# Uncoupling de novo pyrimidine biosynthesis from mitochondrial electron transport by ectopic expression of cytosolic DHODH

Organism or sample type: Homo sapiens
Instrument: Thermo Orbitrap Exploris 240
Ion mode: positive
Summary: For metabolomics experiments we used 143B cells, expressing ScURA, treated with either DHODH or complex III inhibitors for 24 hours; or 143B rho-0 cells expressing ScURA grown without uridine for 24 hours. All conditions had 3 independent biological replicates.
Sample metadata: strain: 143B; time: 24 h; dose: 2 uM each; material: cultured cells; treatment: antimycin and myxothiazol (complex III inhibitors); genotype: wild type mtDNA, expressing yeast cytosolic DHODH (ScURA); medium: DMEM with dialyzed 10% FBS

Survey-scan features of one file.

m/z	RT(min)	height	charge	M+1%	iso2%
743.795	14.73	1.4e5	-	-	-
184.923	14.73	1.4e5	-	-	-
701.804	14.73	1.3e5	-	-	-
106.086	14.73	8.7e4	-	-	-
639.803	14.73	7.9e4	-	-	-
542.857	14.74	1.0e6	1	9	-
648.822	14.74	7.3e5	-	-	-
564.839	14.74	7.0e5	-	-	-
312.892	14.74	6.4e5	-	-	-
396.874	14.74	5.7e5	-	-	-
330.877	14.74	5.1e5	-	-	-
374.867	14.74	3.5e5	-	-	-
686.777	14.74	2.8e5	-	-	-
626.840	14.74	2.4e5	-	-	-
420.854	14.74	1.3e5	-	-	-
245.099	14.74	1.0e5	-	-	-
386.837	14.74	8.2e4	-	-	-
94.930	14.76	8.0e5	-	-	-
624.777	14.76	2.9e5	-	-	-
624.752	14.76	2.1e5	-	-	-
748.778	14.76	2.0e5	-	-	-
668.741	14.76	1.8e5	-	-	-
770.760	14.76	1.6e5	-	-	-
730.741	14.76	1.5e5	-	-	-
832.760	14.76	1.2e5	-	-	-
228.910	14.76	1.1e5	-	-	-
458.811	14.76	1.0e5	-	-	-
408.819	14.76	9.6e4	-	-	-
752.725	14.76	9.6e4	-	-	-
228.007	14.76	9.3e4	-	-	-
270.900	14.76	9.2e4	-	-	-
520.785	14.76	6.9e4	-	-	-
62.723	14.76	6.6e4	-	-	-
456.812	14.77	6.8e5	-	-	-
518.813	14.77	4.7e5	-	-	-
518.787	14.77	4.6e5	-	-	-
584.759	14.77	4.4e5	-	-	-
540.795	14.77	3.4e5	-	-	-
562.777	14.77	2.9e5	-	-	-
708.760	14.77	2.6e5	-	-	-
646.759	14.77	2.1e5	-	-	-
690.723	14.77	1.4e5	-	-	-
452.815	14.77	1.2e5	-	-	-
498.829	14.77	7.4e4	-	-	-
434.830	14.79	7.3e5	-	-	-
558.831	14.79	4.6e5	-	-	-
496.831	14.79	4.3e5	-	-	-
580.813	14.79	3.9e5	-	-	-
602.795	14.79	3.6e5	-	-	-
664.796	14.79	3.0e5	-	-	-
600.733	14.79	2.5e5	-	-	-
702.752	14.79	2.3e5	-	-	-
346.851	14.79	1.6e5	-	-	-
342.848	14.79	1.5e5	-	-	-
496.766	14.79	1.3e5	-	-	-
724.734	14.79	1.2e5	-	-	-
786.734	14.79	8.5e4	-	-	-
582.811	14.79	8.3e4	-	-	-
854.743	14.79	7.6e4	-	-	-
494.768	14.80	5.7e5	-	-	-
412.848	14.80	3.4e5	-	-	-
240.886	14.80	2.9e5	-	-	-
596.787	14.80	2.6e5	-	-	-
534.787	14.80	2.4e5	-	-	-
534.761	14.80	2.2e5	-	-	-
556.769	14.80	2.0e5	-	-	-
430.795	14.80	1.8e5	-	-	-
578.751	14.80	1.3e5	-	-	-
764.752	14.80	1.3e5	-	-	-
662.733	14.80	1.3e5	-	-	-
684.715	14.80	1.0e5	-	-	-
436.829	14.80	1.0e5	-	-	-
640.726	14.80	9.1e4	-	-	-
536.785	14.80	7.8e4	-	-	-
536.759	14.80	7.5e4	-	-	-
746.716	14.80	7.5e4	-	-	-
474.785	14.80	7.4e4	-	-	-
428.797	14.82	8.0e5	-	-	-
450.804	14.82	4.2e5	-	-	-
284.876	14.82	3.9e5	-	-	-
328.866	14.82	3.6e5	-	-	-
472.786	14.82	3.6e5	-	-	-
574.805	14.82	2.9e5	-	-	-
618.769	14.82	2.1e5	-	-	-
680.770	14.82	1.8e5	-	-	-
318.829	14.82	1.6e5	-	-	-
550.735	14.82	1.3e5	-	-	-
616.707	14.82	1.2e5	-	-	-
164.898	14.82	1.1e5	-	-	-
358.822	14.82	9.6e4	-	-	-
122.946	14.82	9.2e4	-	-	-
780.726	14.82	8.6e4	-	-	-
286.875	14.82	6.7e4	-	-	-
768.700	14.82	6.4e4	-	-	-
430.820	14.82	6.4e4	-	-	-
366.822	14.83	6.8e5	-	-	-
80.954	14.83	5.4e5	-	-	-
510.742	14.83	3.0e5	-	-	-
512.805	14.83	2.8e5	-	-	-
144.931	14.83	2.3e5	-	-	-
390.802	14.83	2.3e5	-	-	-
428.822	14.83	2.2e5	-	-	-
344.840	14.83	2.0e5	-	-	-
590.779	14.83	1.9e5	-	-	-
528.779	14.83	1.6e5	-	-	-
718.725	14.83	1.4e5	-	-	-
696.743	14.83	1.1e5	-	-	-
452.802	14.83	1.0e5	-	-	-
656.725	14.83	9.1e4	-	-	-
446.768	14.83	8.2e4	-	-	-
286.836	14.83	8.2e4	-	-	-
490.758	14.83	6.4e4	-	-	-
742.770	14.83	6.3e4	-	-	-
202.892	14.85	6.4e5	-	-	-
258.891	14.85	5.9e5	-	-	-
404.778	14.85	4.4e5	-	-	-
218.866	14.85	3.3e5	-	-	-
466.778	14.85	2.6e5	-	-	-
488.760	14.85	2.2e5	-	-	-
340.804	14.85	1.9e5	-	-	-
368.820	14.85	1.8e5	-	-	-
612.761	14.85	1.7e5	-	-	-
550.761	14.85	1.5e5	-	-	-
526.716	14.85	1.4e5	-	-	-
634.743	14.85	1.2e5	-	-	-
572.743	14.85	1.2e5	-	-	-
594.725	14.85	8.6e4	-	-	-
672.699	14.85	7.7e4	-	-	-
260.858	14.85	7.6e4	-	-	-
734.700	14.85	7.3e4	-	-	-
238.907	14.85	6.5e4	-	-	-
233.079	14.85	6.5e4	-	-	-
298.814	14.87	8.7e5	-	-	-
236.909	14.87	7.8e5	-	-	-
250.051	14.87	7.8e5	1	9	-
338.806	14.87	5.9e5	-	-	-
382.796	14.87	3.6e5	-	-	-
444.770	14.87	3.3e5	-	-	-
332.162	14.87	2.8e5	-	-	-
444.796	14.87	1.5e5	-	-	-
232.842	14.87	1.4e5	-	-	-
312.821	14.87	1.4e5	-	-	-
406.776	14.87	1.2e5	-	-	-
384.794	14.87	1.1e5	-	-	-
180.872	14.87	1.0e5	-	-	-
138.919	14.87	8.6e4	-	-	-
482.752	14.87	8.4e4	-	-	-
360.814	14.87	8.2e4	-	-	-
678.707	14.87	8.0e4	-	-	-
468.777	14.87	7.0e4	-	-	-
796.700	14.87	7.0e4	-	-	-
96.928	14.88	6.4e5	-	-	-
160.904	14.88	3.5e5	-	-	-
274.865	14.88	3.2e5	-	-	-
300.812	14.88	2.5e5	-	-	-
243.981	14.88	1.6e5	-	-	-
354.780	14.88	1.2e5	-	-	-
420.752	14.88	1.1e5	-	-	-
504.734	14.88	9.0e4	-	-	-
314.788	14.88	8.9e4	-	-	-
632.681	14.88	8.4e4	-	-	-
512.740	14.88	6.8e4	-	-	-
650.717	14.88	6.1e4	-	-	-
296.847	14.90	2.9e5	-	-	-
252.883	14.90	2.5e5	-	-	-
628.735	14.90	1.1e5	-	-	-
398.770	14.90	9.7e4	-	-	-
712.718	14.90	7.3e4	-	-	-
290.839	14.90	7.2e4	-	-	-
606.753	14.90	6.6e4	-	-	-
460.745	14.91	1.1e5	-	-	-
276.863	14.91	6.4e4	-	-	-
334.803	14.93	7.8e4	-	-	-
214.927	14.94	1.9e5	-	-	-
277.095	14.94	1.5e5	-	-	-
333.166	14.94	6.3e4	-	-	-
171.113	14.96	1.1e6	-	-	-
232.040	14.97	1.1e5	-	-	-
128.956	15.04	7.5e4	-	-	-
584.759	15.08	1.0e5	-	-	-
686.778	15.08	7.5e4	-	-	-
396.849	15.12	4.2e5	-	-	-
440.839	15.13	1.5e5	-	-	-
648.822	15.13	8.4e4	-	-	-
564.839	15.13	7.7e4	-	-	-
502.813	15.15	1.4e5	-	-	-
608.803	15.15	7.7e4	-	-	-
732.805	15.15	6.1e4	-	-	-
462.821	15.16	2.7e5	-	-	-
502.839	15.16	1.2e5	-	-	-
524.821	15.16	1.1e5	-	-	-
546.803	15.16	8.1e4	-	-	-
608.778	15.16	6.6e4	-	-	-
630.785	15.18	6.8e4	-	-	-
692.785	15.18	6.5e4	-	-	-
486.839	15.19	2.0e5	-	-	-
568.785	15.19	1.4e5	-	-	-
586.822	15.19	1.0e5	-	-	-
464.883	15.21	1.1e5	-	-	-
296.918	15.21	1.0e5	-	-	-
670.804	15.21	8.8e4	-	-	-
318.900	15.23	3.5e5	-	-	-
614.811	15.23	7.0e4	-	-	-
508.847	15.24	1.3e5	-	-	-
570.848	15.24	1.2e5	-	-	-
252.928	15.24	1.1e5	-	-	-
632.848	15.24	9.7e4	-	-	-
636.793	15.24	6.2e4	-	-	-
340.882	15.26	8.5e5	1	4	-
380.875	15.26	5.1e5	-	-	-
402.883	15.26	2.6e5	-	-	-
552.811	15.26	2.0e5	-	-	-
530.829	15.26	1.0e5	-	-	-
358.893	15.26	9.6e4	-	-	-
644.793	15.26	8.3e4	-	-	-
446.847	15.27	3.7e5	-	-	-
208.939	15.27	1.6e5	-	-	-
592.829	15.27	8.6e4	-	-	-
486.865	15.29	1.7e5	-	-	-
526.884	15.29	8.7e4	-	-	-
716.830	15.29	6.9e4	-	-	-
380.901	15.29	6.8e4	-	-	-
676.812	15.29	6.7e4	-	-	-
242.917	15.30	9.1e5	-	-	-
424.865	15.30	2.9e5	-	-	-
706.794	15.30	6.1e4	-	-	-
548.866	15.32	9.5e4	-	-	-
476.828	15.32	9.3e4	-	-	-
314.903	15.32	7.6e4	-	-	-
217.107	15.32	7.1e4	-	-	-
654.830	15.34	8.8e4	-	-	-
684.812	15.35	9.7e4	-	-	-
432.838	15.35	7.2e4	-	-	-
454.846	15.37	1.5e5	-	-	-
432.864	15.38	9.8e4	-	-	-
622.811	15.38	7.0e4	-	-	-
286.881	15.40	5.6e5	-	-	-
326.874	15.40	3.8e5	-	-	-
139.123	15.40	1.4e5	-	-	-
538.828	15.40	1.3e5	-	-	-
560.810	15.42	9.2e4	-	-	-
392.845	15.43	2.1e5	-	-	-
516.846	15.45	1.2e5	-	-	-
494.864	15.45	7.7e4	-	-	-
554.803	15.45	7.6e4	-	-	-
282.910	15.46	6.7e4	-	-	-
343.145	15.48	2.6e5	2	31	-
578.847	15.48	7.7e4	-	-	-
590.792	15.48	7.0e4	-	-	-
470.820	15.49	8.8e4	-	-	-
370.863	15.51	2.1e5	-	-	-
264.899	15.53	9.4e5	-	-	-
342.848	15.53	1.9e5	-	-	-
304.892	15.54	9.5e4	-	-	-
448.812	15.54	6.8e4	-	-	-
492.802	15.54	6.5e4	-	-	-
348.882	15.56	2.1e5	-	-	-
532.821	15.56	6.9e4	-	-	-
448.838	15.57	6.7e4	-	-	-
408.819	15.59	1.2e5	-	-	-
240.144	15.59	1.0e5	-	-	-
568.809	15.60	8.6e4	-	-	-
194.085	15.64	7.9e5	-	-	-
302.855	15.64	3.1e5	-	-	-
484.827	15.64	1.8e5	-	-	-
584.784	15.64	7.5e4	-	-	-
426.856	15.64	6.9e4	-	-	-
386.837	15.65	1.1e5	-	-	-
280.873	15.67	5.3e5	-	-	-
318.829	15.67	9.4e4	-	-	-
546.828	15.68	1.5e5	-	-	-
682.774	15.68	9.1e4	-	-	-
217.107	15.68	7.9e4	-	-	-
364.855	15.70	1.1e5	-	-	-
500.801	15.71	1.2e5	-	-	-
74.096	15.73	1.2e5	-	-	-
296.847	15.73	1.1e5	-	-	-
340.882	15.75	5.1e5	-	-	-
380.875	15.75	2.3e5	-	-	-
562.802	15.76	8.7e4	-	-	-
258.891	15.78	5.2e5	-	-	-
462.845	15.78	4.0e5	-	-	-
478.819	15.78	2.3e5	-	-	-
274.865	15.78	9.0e4	-	-	-
698.748	15.78	7.3e4	-	-	-
494.793	15.79	6.6e4	-	-	-
472.811	15.79	6.6e4	-	-	-
236.909	15.81	5.3e5	-	-	-
638.810	15.81	1.8e5	-	-	-
654.784	15.81	1.1e5	-	-	-
676.767	15.81	9.4e4	-	-	-
194.085	15.82	9.8e5	-	-	-
440.863	15.82	5.6e5	-	-	-
456.837	15.84	3.3e5	-	-	-
660.792	15.84	1.4e5	-	-	-
240.144	15.85	1.1e5	-	-	-
632.802	15.87	1.2e5	-	-	-
814.774	15.89	6.9e4	-	-	-
418.881	15.90	8.0e5	1	3	-
434.855	15.90	3.3e5	-	-	-
616.827	15.92	2.7e5	-	-	-
302.896	15.93	6.6e4	-	-	-
280.914	15.95	8.6e4	-	-	-
277.095	15.96	7.1e4	-	-	-
212.090	15.96	6.7e4	-	-	-
176.967	15.96	6.7e4	-	-	-
412.873	15.98	3.1e5	-	-	-
156.077	15.98	1.1e5	-	-	-
214.927	16.01	2.1e5	-	-	-
610.820	16.01	1.3e5	-	-	-
176.974	16.01	1.3e5	-	-	-
588.839	16.01	1.3e5	-	-	-
252.144	16.03	6.9e4	-	-	-
594.845	16.06	3.7e5	-	-	-
792.793	16.09	1.0e5	-	-	-
414.863	16.10	6.4e4	-	-	-
212.088	16.12	7.0e4	-	-	-
212.099	16.14	1.4e5	-	-	-
104.071	16.15	8.4e5	-	-	-
147.076	16.15	6.9e4	-	-	-
128.954	16.17	8.8e5	-	-	-
146.165	16.17	6.7e5	-	-	-
168.946	16.17	2.2e5	-	-	-
212.090	16.18	1.7e5	-	-	-
770.811	16.18	1.4e5	-	-	-
176.967	16.21	7.1e4	-	-	-
239.139	16.23	1.0e6	1	11	-
289.237	16.25	8.0e4	-	-	-
452.819	16.25	6.7e4	-	-	-
390.891	16.28	1.3e5	-	-	-
212.089	16.28	8.9e4	-	-	-
748.828	16.29	2.1e5	-	-	-
158.961	16.29	1.4e5	-	-	-
572.863	16.32	5.8e5	1	5	-
398.875	16.36	1.4e5	-	-	-
159.113	16.40	6.4e4	-	-	-
104.071	16.42	1.0e6	-	-	-
239.967	16.43	9.1e4	-	-	-
412.864	16.43	8.6e4	-	-	-
302.976	16.43	8.2e4	-	-	-
596.822	16.43	8.1e4	-	-	-
430.837	16.45	1.0e5	-	-	-
107.070	16.45	8.2e4	-	-	-
176.966	16.46	7.1e4	-	-	-
123.040	16.48	1.2e5	-	-	-
354.940	16.50	8.5e4	-	-	-
176.966	16.50	7.8e4	-	-	-
271.227	16.51	3.1e5	-	-	-
176.092	16.53	6.4e4	-	-	-
177.975	16.56	9.9e4	-	-	-
572.851	16.57	7.8e4	-	-	-
235.966	16.59	2.8e5	-	-	-
726.846	16.59	2.3e5	-	-	-
212.090	16.59	8.8e4	-	-	-
176.976	16.59	7.0e4	-	-	-
550.881	16.60	8.7e5	1	5	-
409.853	16.60	9.7e4	-	-	-
213.098	16.62	9.9e5	1	11	-
584.819	16.62	7.3e4	-	-	-
315.942	16.64	1.5e5	-	-	-
286.213	16.64	8.1e4	-	-	-
353.939	16.65	9.6e4	-	-	-
290.944	16.65	8.7e4	-	-	-
212.090	16.67	1.2e5	-	-	-
176.967	16.67	8.8e4	-	-	-
222.029	16.67	6.0e4	-	-	-
195.123	16.70	9.6e5	-	-	-
240.143	16.71	1.3e5	-	-	-
212.099	16.73	2.1e5	-	-	-
257.978	16.73	1.8e5	-	-	-
178.975	16.75	1.1e5	-	-	-
375.921	16.75	6.4e4	-	-	-
150.112	16.76	1.2e5	-	-	-
420.857	16.76	1.2e5	-	-	-
196.080	16.76	1.1e5	-	-	-
157.988	16.78	1.1e5	-	-	-
393.920	16.78	1.0e5	-	-	-
374.905	16.78	8.5e4	-	-	-
552.845	16.78	6.6e4	-	-	-
396.887	16.79	1.2e5	-	-	-
213.095	16.79	1.1e5	-	-	-
273.955	16.79	7.5e4	-	-	-
607.799	16.79	7.0e4	-	-	-
528.899	16.81	6.1e5	1	5	-
257.153	16.81	1.3e5	-	-	-
285.200	16.81	1.1e5	-	-	-
552.858	16.81	1.1e5	-	-	-
550.869	16.81	9.4e4	-	-	-
566.845	16.81	6.9e4	-	-	-
291.942	16.81	6.2e4	-	-	-
194.118	16.82	2.2e5	-	-	-
390.882	16.82	6.6e4	-	-	-
264.899	16.84	5.0e5	-	-	-
462.845	16.84	2.4e5	-	-	-
239.139	16.87	1.1e6	-	-	-
704.863	16.87	1.6e5	-	-	-
257.948	16.87	1.3e5	-	-	-
273.918	16.87	9.0e4	-	-	-
408.855	16.87	8.1e4	-	-	-
606.801	16.87	7.5e4	-	-	-
